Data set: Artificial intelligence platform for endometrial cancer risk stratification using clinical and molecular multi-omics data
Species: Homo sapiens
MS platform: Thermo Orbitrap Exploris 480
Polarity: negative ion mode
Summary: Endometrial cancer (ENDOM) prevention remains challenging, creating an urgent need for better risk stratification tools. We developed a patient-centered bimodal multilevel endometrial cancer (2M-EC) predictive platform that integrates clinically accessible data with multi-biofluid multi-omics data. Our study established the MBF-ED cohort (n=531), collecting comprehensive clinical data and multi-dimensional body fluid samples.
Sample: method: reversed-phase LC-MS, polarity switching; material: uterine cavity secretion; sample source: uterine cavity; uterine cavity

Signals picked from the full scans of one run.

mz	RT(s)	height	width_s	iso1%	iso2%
178.859	505	1.2e6	31	-	-
792.557	505	8.5e5	18	-	-
239.868	505	5.5e5	16	-	-
398.266	505	5.4e5	4	-	-
133.066	505	5.0e5	4	-	-
868.599	505	4.9e5	13	-	-
192.882	505	3.9e5	21	-	-
593.300	505	3.7e5	5	-	-
121.029	506	3.4e6	17	-	-
89.024	506	2.8e6	5	-	-
211.170	506	2.2e6	5	15	-
771.511	506	2.0e6	4	53	-
271.228	506	1.9e6	3	22	-
866.591	506	1.7e6	27	-	-
174.861	506	1.2e6	38	-	-
206.851	506	1.0e6	19	-	-
767.543	506	9.6e5	56	-	-
208.849	506	8.2e5	35	-	-
182.856	506	6.1e5	30	-	-
214.846	506	5.1e5	37	-	-
529.351	506	4.1e5	4	-	-
136.892	507	2.7e6	15	-	-
347.171	507	1.9e6	3	-	-
212.850	507	1.8e6	40	-	-
96.960	507	1.6e6	19	-	-
210.849	507	1.4e6	25	-	-
289.217	507	1.4e6	3	-	-
200.859	507	1.4e6	6	-	-
117.929	507	1.3e6	65	-	-
217.072	507	1.1e6	3	-	-
285.134	507	1.1e6	3	-	-
176.859	507	9.0e5	39	-	-
843.549	507	7.9e5	19	52	-
587.272	507	7.7e5	2	-	-
450.262	507	6.8e5	3	-	-
323.259	507	6.3e5	3	-	-
820.552	507	5.8e5	4	-	-
679.394	507	5.5e5	3	-	-
209.880	507	5.1e5	22	-	-
203.878	507	4.7e5	6	-	-
238.869	507	4.3e5	8	-	-
727.484	507	2.7e6	4	39	-
98.939	507	2.1e6	34	-	-
177.860	507	1.3e6	40	-	-
207.878	507	1.1e6	17	-	-
182.862	507	8.6e5	24	-	-
214.852	507	8.0e5	20	-	-
201.880	507	7.8e5	15	-	-
204.879	507	7.5e5	8	-	-
846.568	507	7.0e5	5	-	-
307.264	507	5.5e5	3	-	-
876.611	507	5.4e5	17	-	-
273.186	507	5.3e5	3	-	-
206.879	507	4.9e5	4	-	-
162.914	507	4.3e5	11	-	-
345.243	507	3.9e5	5	-	-
439.343	508	1.3e6	4	30	-
209.850	508	1.1e6	44	-	-
351.254	508	1.0e6	13	34	-
321.243	508	8.3e5	7	-	-
356.244	508	7.8e5	3	-	-
205.878	508	7.7e5	9	-	-
507.369	508	5.8e5	11	-	-
491.283	508	5.2e5	3	-	-
165.019	508	3.9e5	21	-	-
683.458	509	4.2e6	3	28	-
339.254	509	2.5e6	7	24	-
267.158	509	2.4e6	4	-	-
220.147	509	7.4e5	4	-	-
211.850	509	6.9e5	10	-	-
309.153	509	5.9e5	13	-	-
353.342	509	4.5e5	18	-	-
417.337	509	4.5e5	14	-	-
191.884	509	4.0e5	15	-	-
459.327	509	4.0e5	8	-	-
453.282	509	3.8e6	3	-	-
421.330	509	2.8e6	3	-	-
284.148	509	2.7e6	3	-	-
608.357	509	2.3e6	4	40	-
720.519	509	1.3e6	3	-	-
435.311	509	1.2e6	7	32	-
1189.834	509	1.1e6	3	-	-
982.744	509	1.0e6	4	93	-
431.316	509	9.2e5	3	-	-
365.233	509	8.4e5	3	-	-
465.322	509	5.3e5	8	-	-
77.279	509	5.2e5	3	-	-
329.191	509	5.2e5	4	-	-
137.892	509	5.2e5	13	-	-
172.890	509	4.5e5	38	-	-
639.432	510	4.2e6	3	28	-
224.069	510	1.6e6	4	-	-
562.956	510	1.2e6	3	-	-
1153.767	510	9.3e5	5	84	-
612.260	510	9.0e5	4	-	-
1052.652	510	8.6e5	3	-	-
295.158	510	8.2e5	3	-	-
654.307	510	7.0e5	4	-	-
616.362	510	6.3e5	5	-	-
956.730	510	5.9e5	4	-	-
133.014	510	5.9e5	13	-	-
166.994	510	4.6e5	8	-	-
129.019	510	4.4e5	9	-	-
164.889	510	4.2e5	9	-	-
451.306	510	4.1e5	19	-	-
549.380	510	4.0e5	17	-	-
162.889	510	3.9e5	16	-	-
196.885	510	3.8e5	5	-	-
518.967	511	3.9e6	3	-	-
243.196	511	2.4e6	4	18	-
495.272	511	2.2e6	4	39	-
636.349	511	2.0e6	5	30	-
435.252	511	5.9e5	7	-	-
138.588	511	4.0e5	3	-	-
311.259	511	3.7e5	7	-	-
409.236	511	9.7e5	5	-	-
407.194	511	8.9e5	5	-	-
652.383	511	4.1e5	4	-	-
1109.740	512	2.8e6	3	55	-
630.378	512	1.3e6	4	-	-
505.353	512	8.2e5	9	-	-
88.988	512	5.6e5	34	-	-
760.480	513	2.3e6	3	43	-
293.189	513	1.3e6	4	-	-
543.296	513	1.1e6	3	-	-
792.567	513	8.4e5	10	-	-
383.328	513	6.5e5	3	-	-
178.888	513	5.9e5	33	-	-
257.212	513	4.0e5	5	-	-
1065.714	513	4.3e6	3	67	21
350.125	513	3.6e6	3	14	-
347.151	513	8.2e5	5	-	-
422.268	513	7.1e5	3	-	-
407.280	513	5.4e5	10	-	-
695.371	513	5.2e5	4	-	-
253.160	513	4.8e5	9	-	-
267.134	513	3.9e5	3	-	-
295.228	514	3.5e6	5	21	-
844.597	514	1.8e6	21	-	-
634.372	514	1.5e6	4	-	-
224.027	514	1.5e6	3	-	-
1048.724	514	6.0e5	5	-	-
241.057	514	5.1e5	3	-	-
149.010	514	4.7e5	3	-	-
331.189	514	4.5e5	4	-	-
158.980	514	4.5e5	5	-	-
284.223	515	4.3e6	3	12	-
786.494	515	3.4e6	3	56	-
165.041	515	2.6e6	3	-	-
556.317	515	1.6e6	4	-	-
225.025	515	1.4e6	4	-	-
417.172	515	1.0e6	3	-	-
444.191	515	1.0e6	3	-	-
240.059	515	9.7e5	4	-	-
662.365	515	9.1e5	3	-	-
947.610	515	8.4e5	4	-	-
1007.673	515	7.6e5	4	-	-
1024.662	515	7.3e5	3	-	-
521.289	515	5.2e5	3	-	-
436.283	515	5.1e5	5	-	-
973.625	515	2.2e6	3	62	-
271.228	515	1.9e6	4	-	-
537.256	515	1.5e6	3	-	-
534.281	515	1.2e6	3	-	-
999.640	515	7.6e5	3	-	-
552.203	515	7.1e5	4	-	-
185.118	515	7.0e5	11	-	-
453.322	515	5.1e5	17	-	-
192.883	515	5.1e5	9	-	-
115.040	515	4.3e5	25	-	-
118.927	515	3.8e5	19	-	-
115.051	515	3.7e5	10	-	-
236.868	515	3.7e5	8	-	-
299.201	516	4.1e6	3	31	-
275.201	516	3.8e6	4	17	-
116.921	516	2.2e6	25	-	-
345.243	516	8.7e5	3	-	-
205.196	516	5.6e5	3	-	-
269.212	517	4.3e6	4	16	-
233.191	517	2.0e6	5	21	-
331.264	517	1.2e6	4	-	-
963.645	517	8.7e5	3	-	-
953.618	517	8.6e5	3	39	-
321.280	517	7.2e5	3	-	-
829.579	517	7.2e5	13	-	-
350.293	517	7.0e5	3	-	-
981.639	517	5.4e5	3	-	-
183.012	517	4.5e5	8	-	-
176.888	517	4.4e5	29	-	-
87.045	517	4.1e5	10	-	-
227.192	517	4.0e5	7	-	-
520.265	517	3.9e5	5	-	-
89.024	517	2.9e6	15	-	-
769.557	517	2.3e6	25	36	-
544.304	517	7.8e5	7	-	-
241.181	517	5.3e5	5	-	-
571.316	517	4.0e5	4	-	-
845.563	518	1.9e6	8	40	-
389.270	518	1.3e6	13	31	-
919.620	518	1.2e6	3	45	-
